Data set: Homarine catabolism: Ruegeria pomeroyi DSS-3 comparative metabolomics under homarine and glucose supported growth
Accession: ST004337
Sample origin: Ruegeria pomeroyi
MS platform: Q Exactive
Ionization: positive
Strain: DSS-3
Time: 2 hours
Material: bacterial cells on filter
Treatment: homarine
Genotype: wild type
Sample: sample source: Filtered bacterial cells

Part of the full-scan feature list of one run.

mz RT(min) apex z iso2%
133.064 3.19 2.6e4 - -
200.128 3.19 1.8e4 - -
188.958 3.21 4.8e4 - -
183.102 3.21 1.8e4 - -
317.192 3.23 1.8e4 - -
478.865 3.23 1.6e4 - -
190.957 3.24 4.5e4 - -
139.050 3.26 5.4e4 - -
150.027 3.34 2.5e4 - -
284.295 3.34 1.7e4 - -
151.123 3.34 1.6e4 - -
101.071 3.35 8.2e4 - -
66.035 3.35 3.4e4 - -
121.040 3.39 4.9e4 - -
88.076 3.45 1.7e5 - -
221.137 3.47 1.8e4 - -
218.937 3.47 1.6e4 - -
81.045 3.48 1.2e5 - -
170.078 3.48 4.9e4 - -
189.073 3.48 1.9e4 - -
438.379 3.48 1.7e4 - -
168.066 3.50 2.4e4 - -
69.045 3.51 3.2e4 - -
86.097 3.51 2.0e4 - -
152.068 3.53 4.8e4 - -
424.363 3.53 1.8e4 - -
120.056 3.53 1.8e4 - -
170.129 3.53 1.6e4 - -
233.915 3.56 1.7e4 - -
272.259 3.58 1.7e4 - -
154.077 3.59 8.0e4 - -
278.903 3.59 2.8e4 - -
100.087 3.59 1.9e4 - -
242.158 3.59 1.6e4 - -
237.196 3.61 1.6e4 - -
137.082 3.62 2.4e4 - -
62.061 3.64 1.6e5 - -
172.091 3.64 1.2e5 - -
154.080 3.64 8.3e4 - -
105.045 3.64 6.6e4 - -
124.076 3.64 3.6e4 - -
170.100 3.64 3.6e4 - -
189.095 3.64 1.6e4 - -
72.045 3.64 1.6e4 - -
257.150 3.64 1.6e4 - -
160.061 3.67 6.4e4 - -
97.084 3.67 2.3e4 - -
136.087 3.67 2.1e4 - -
154.050 3.69 9.6e4 - -
128.107 3.69 3.9e4 - -
231.986 3.69 3.6e4 - -
139.050 3.69 3.5e4 - -
350.327 3.69 1.8e4 - -
182.081 3.69 1.8e4 - -
121.089 3.69 1.7e4 - -
142.117 3.69 1.7e4 - -
367.094 3.69 1.6e4 - -
85.077 3.70 9.3e4 - -
141.066 3.70 9.3e4 - -
134.060 3.70 6.9e4 - -
275.117 3.72 2.2e4 - -
182.190 3.72 1.7e4 - -
252.109 3.73 1.6e5 1 -
173.100 3.73 4.1e4 - -
394.353 3.76 2.1e4 - -
210.058 3.76 1.7e4 - -
60.058 3.83 8.1e4 - -
97.992 3.86 1.6e4 - -
353.353 3.86 1.6e4 - -
423.183 3.87 1.8e4 - -
181.123 3.87 1.6e4 - -
242.248 3.87 1.6e4 - -
136.087 3.87 1.6e4 - -
209.102 3.89 2.4e4 - -
160.097 3.91 1.9e4 - -
116.071 3.92 8.3e4 - -
218.073 3.94 1.7e4 - -
276.108 3.97 4.0e4 - -
167.082 3.97 2.2e4 - -
538.164 3.97 1.8e4 - -
198.113 3.97 1.8e4 - -
251.128 4.00 1.6e4 - -
139.050 4.02 3.0e4 - -
216.049 4.02 2.7e4 - -
229.236 4.05 2.3e4 - -
81.045 4.06 1.1e5 - -
424.363 4.06 1.6e4 - -
150.113 4.08 1.0e5 - -
182.048 4.08 1.6e4 - -
246.243 4.08 1.6e4 - -
228.232 4.10 1.4e5 - -
391.961 4.10 1.9e4 - -
135.067 4.10 1.7e4 - -
94.053 4.10 1.7e4 - -
135.102 4.10 1.6e4 - -
184.133 4.11 1.6e4 - -
408.368 4.11 1.6e4 - -
161.129 4.13 8.5e4 - -
180.121 4.14 1.2e5 - -
230.248 4.14 8.3e4 1 -
244.264 4.14 4.0e4 - -
132.078 4.14 3.9e4 - -
132.045 4.14 3.5e4 - -
182.134 4.14 3.2e4 - -
139.050 4.14 3.1e4 - -
131.156 4.14 2.5e4 - -
265.118 4.14 1.8e4 - -
163.095 4.16 3.8e4 - -
150.088 4.16 2.5e4 - -
163.117 4.16 2.3e4 - -
278.203 4.16 2.0e4 - -
150.077 4.16 1.8e4 - -
353.353 4.16 1.6e4 - -
139.123 4.17 4.6e4 - -
120.056 4.21 2.1e4 - -
144.102 4.21 1.6e4 - -
160.133 4.24 3.2e4 - -
222.149 4.25 2.4e4 - -
250.178 4.25 1.8e4 - -
162.111 4.28 1.9e4 - -
121.043 4.30 4.8e4 - -
187.144 4.35 1.8e4 - -
663.453 4.35 1.6e4 - -
218.937 4.38 2.2e4 - -
170.093 4.40 2.0e4 - -
469.938 4.41 1.6e4 - -
84.064 4.44 1.3e5 - -
155.107 4.47 1.6e4 - -
191.049 4.49 2.3e4 - -
258.279 4.49 2.0e4 - -
405.135 4.51 7.7e4 1 -
367.332 4.51 2.0e4 - -
204.123 4.51 1.7e4 - -
67.030 4.54 2.0e4 - -
203.103 4.54 1.6e4 - -
334.310 4.55 2.0e4 - -
237.196 4.55 1.8e4 - -
185.129 4.55 1.8e4 - -
107.050 4.55 1.6e4 - -
133.063 4.57 2.5e4 - -
97.077 4.58 1.9e5 - -
140.082 4.58 1.9e5 - -
110.072 4.58 1.7e5 - -
102.067 4.58 1.5e5 - -
89.072 4.58 1.3e5 - -
137.082 4.58 1.2e5 - -
124.087 4.58 1.2e5 - -
117.066 4.58 1.1e5 - -
115.087 4.58 1.0e5 - -
154.098 4.58 9.9e4 - -
126.066 4.58 9.5e4 - -
84.056 4.58 9.1e4 - -
151.097 4.58 9.0e4 - -
128.082 4.58 8.9e4 - -
114.067 4.58 8.8e4 - -
125.082 4.58 8.7e4 - -
145.097 4.58 8.7e4 - -
156.077 4.58 6.8e4 - -
169.109 4.58 6.5e4 - -
131.082 4.58 5.9e4 - -
87.092 4.58 5.8e4 - -
144.077 4.58 5.2e4 - -
136.087 4.58 4.9e4 - -
153.077 4.58 4.9e4 - -
152.082 4.58 4.6e4 - -
143.082 4.58 4.5e4 - -
126.103 4.58 4.3e4 - -
142.098 4.58 4.3e4 - -
142.061 4.58 4.0e4 - -
103.051 4.58 3.3e4 - -
150.103 4.58 3.3e4 - -
108.056 4.58 3.2e4 - -
129.102 4.58 2.9e4 - -
100.087 4.58 2.6e4 - -
132.077 4.58 2.3e4 - -
118.062 4.58 2.2e4 - -
202.108 4.58 2.0e4 - -
135.067 4.58 1.6e4 - -
117.103 4.60 5.2e4 - -
286.238 4.60 1.6e4 - -
108.069 4.61 1.6e4 - -
235.913 4.63 1.8e4 - -
242.158 4.63 1.6e4 - -
160.097 4.65 2.4e4 - -
172.206 4.65 1.7e4 - -
181.123 4.65 1.7e4 - -
340.349 4.65 1.6e4 - -
202.217 4.66 2.6e4 - -
167.154 4.66 2.1e4 - -
214.180 4.66 1.9e4 - -
154.044 4.66 1.9e4 - -
259.169 4.68 1.8e4 - -
132.056 4.68 1.8e4 - -
146.118 4.68 1.6e4 - -
112.062 4.69 5.6e4 - -
186.113 4.69 2.2e4 - -
288.253 4.69 1.6e4 - -
234.067 4.69 1.6e4 - -
155.107 4.69 1.6e4 - -
330.264 4.69 1.6e4 - -
424.363 4.71 2.1e4 - -
438.379 4.71 2.0e4 - -
220.170 4.71 1.7e4 - -
469.938 4.71 1.7e4 - -
107.967 4.72 1.2e5 - -
148.993 4.72 3.7e4 - -
123.941 4.72 3.4e4 - -
277.922 4.72 2.3e4 - -
382.150 4.72 2.1e4 - -
187.144 4.72 1.8e4 - -
377.146 4.72 1.8e4 - -
295.210 4.72 1.7e4 - -
192.945 4.75 3.4e4 - -
108.964 4.75 2.5e4 - -
371.101 4.75 1.9e4 - -
131.163 4.75 1.8e4 - -
68.050 4.75 1.8e4 - -
217.159 4.75 1.7e4 - -
194.129 4.75 1.7e4 - -
406.139 4.75 1.6e4 - -
60.067 4.75 1.6e4 - -
112.087 4.77 1.7e5 - -
110.072 4.77 1.5e5 - -
137.065 4.77 7.6e4 - -
137.082 4.77 7.3e4 - -
126.066 4.77 6.0e4 - -
156.077 4.77 5.0e4 - -
136.087 4.77 4.8e4 - -
117.066 4.77 4.5e4 - -
100.051 4.77 4.4e4 - -
61.049 4.77 2.4e4 - -
139.087 4.77 2.3e4 - -
130.050 4.77 1.9e4 - -
149.082 4.77 1.8e4 - -
280.165 4.77 1.7e4 - -
96.028 4.77 1.6e4 - -
256.264 4.79 4.4e4 - -
133.064 4.79 3.2e4 - -
79.042 4.79 2.3e4 - -
222.113 4.79 2.2e4 - -
224.164 4.79 2.1e4 - -
133.084 4.79 2.1e4 - -
123.103 4.79 1.8e4 - -
335.029 4.79 1.7e4 - -
319.055 4.80 6.4e4 - -
127.073 4.80 6.4e4 - -
135.097 4.80 3.8e4 - -
404.032 4.80 2.4e4 - -
367.332 4.80 2.0e4 - -
180.096 4.80 1.9e4 - -
235.913 4.80 1.8e4 - -
257.222 4.80 1.8e4 - -
228.123 4.80 1.7e4 - -
198.128 4.82 3.2e4 - -
182.109 4.82 2.7e4 - -
186.185 4.82 2.5e4 - -
257.150 4.82 2.0e4 - -
132.056 4.82 1.6e4 - -
273.089 4.83 1.4e5 - -
170.060 4.83 4.3e4 - -
140.011 4.83 2.2e4 - -
222.149 4.83 1.8e4 - -
391.961 4.83 1.8e4 - -
275.117 4.83 1.7e4 - -
125.096 4.83 1.7e4 - -
174.185 4.83 1.6e4 - -
372.078 4.86 4.0e4 - -
303.166 4.86 2.9e4 - -
284.295 4.86 2.2e4 - -
681.483 4.86 1.9e4 - -
103.956 4.86 1.9e4 - -
121.089 4.88 2.0e4 - -
371.327 4.88 2.0e4 - -
360.180 4.88 1.8e4 - -
181.102 4.90 1.5e5 - -
339.345 4.90 1.2e5 - -
479.192 4.90 7.5e4 1 25
137.038 4.90 3.9e4 - -
147.984 4.90 2.3e4 - -
165.147 4.90 2.3e4 - -
266.967 4.90 2.2e4 - -
610.184 4.90 2.0e4 - -
247.165 4.90 1.9e4 - -
210.058 4.90 1.9e4 - -
144.066 4.91 1.0e5 - -
139.050 4.91 3.4e4 - -
119.036 4.91 3.2e4 - -
183.102 4.91 2.5e4 - -
244.191 4.91 2.1e4 - -
286.238 4.91 1.7e4 - -
99.045 4.91 1.6e4 - -
123.117 4.91 1.6e4 - -
250.988 4.93 6.0e4 - -
189.139 4.93 2.3e4 - -
269.248 4.93 2.0e4 - -
346.081 4.93 1.9e4 - -
60.058 4.94 8.6e4 - -
134.118 4.94 2.8e4 - -
60.067 4.94 1.6e4 - -
102.128 4.96 6.2e4 - -
134.090 4.96 3.0e4 - -
226.826 4.96 2.0e4 - -
84.045 4.96 1.8e4 - -
170.154 4.96 1.7e4 - -
152.071 4.97 1.4e5 - -
257.113 4.97 5.3e4 - -
137.059 4.97 4.3e4 - -
120.066 4.97 1.7e4 - -
151.092 4.97 1.6e4 - -
69.045 4.99 3.2e4 - -
245.088 4.99 1.7e4 - -
246.243 4.99 1.6e4 - -
95.050 4.99 1.6e4 - -
105.070 4.99 1.6e4 - -
85.051 5.00 4.3e4 - -
213.160 5.00 1.8e4 - -
318.300 5.00 1.6e4 - -
165.074 5.03 4.3e4 - -
220.118 5.03 4.2e4 - -
113.108 5.03 3.5e4 - -
162.128 5.03 2.6e4 - -
272.258 5.03 1.8e4 - -
157.170 5.04 5.7e4 - -
135.097 5.04 5.4e4 - -
152.047 5.04 4.9e4 - -
202.217 5.04 2.1e4 - -
120.056 5.04 2.1e4 - -
167.084 5.06 9.5e4 - -
380.337 5.06 2.0e4 - -
181.122 5.06 1.7e4 - -
120.102 5.07 2.6e4 - -
245.095 5.07 1.9e4 - -
304.285 5.07 1.9e4 - -
408.368 5.10 1.7e4 - -
107.086 5.13 1.6e4 - -
141.047 5.15 2.9e4 - -
225.066 5.15 2.1e4 - -
186.222 5.18 3.0e4 - -
95.019 5.18 1.8e4 - -
140.082 5.23 9.7e4 - -
137.082 5.23 6.6e4 - -
117.066 5.23 5.8e4 - -
128.082 5.23 5.2e4 - -
136.087 5.23 4.8e4 - -
154.098 5.23 4.0e4 - -
170.093 5.23 4.0e4 - -
141.077 5.23 3.9e4 - -
149.082 5.23 3.0e4 - -
164.093 5.23 2.8e4 - -
179.093 5.23 2.7e4 - -
131.082 5.23 2.6e4 - -
152.082 5.23 2.6e4 - -
99.067 5.23 2.5e4 - -
153.077 5.23 2.4e4 - -
127.050 5.23 2.2e4 - -
227.164 5.23 2.1e4 - -
182.103 5.23 1.9e4 - -
143.081 5.23 1.9e4 - -
142.098 5.23 1.8e4 - -
117.103 5.23 1.6e4 - -
103.956 5.23 1.6e4 - -
247.165 5.25 1.8e4 - -
278.203 5.26 2.0e4 - -
275.117 5.28 1.7e4 - -
284.295 5.29 1.7e4 - -
371.327 5.37 1.8e4 - -
353.353 5.42 1.6e4 - -
97.992 5.43 2.3e4 - -
227.164 5.43 1.6e4 - -
78.956 5.45 2.1e4 - -
139.098 5.47 3.1e4 - -
110.060 5.50 1.1e5 - -
365.317 5.50 1.6e4 - -
330.264 5.51 1.9e4 - -
145.986 5.53 4.3e4 - -
244.191 5.53 1.9e4 - -
65.027 5.54 2.4e4 - -
222.149 5.54 2.3e4 - -
275.117 5.54 2.0e4 - -
146.118 5.54 1.8e4 - -
60.058 5.56 8.6e4 - -
265.118 5.56 1.9e4 - -
367.332 5.56 1.8e4 - -
209.154 5.56 1.7e4 - -
356.881 5.56 1.6e4 - -
98.091 5.57 3.5e4 - -
128.107 5.57 2.7e4 - -
103.055 5.59 5.1e4 - -
176.139 5.59 2.1e4 - -
213.094 5.59 1.9e4 - -
210.050 5.59 1.7e4 - -
493.327 5.61 2.9e4 - -
311.233 5.61 2.1e4 - -
86.097 5.61 2.1e4 - -
424.363 5.61 1.7e4 - -
115.087 5.62 1.9e5 - -
111.056 5.62 1.8e5 - -
127.087 5.62 1.7e5 - -
232.119 5.62 1.6e5 - -
117.066 5.62 1.6e5 - -
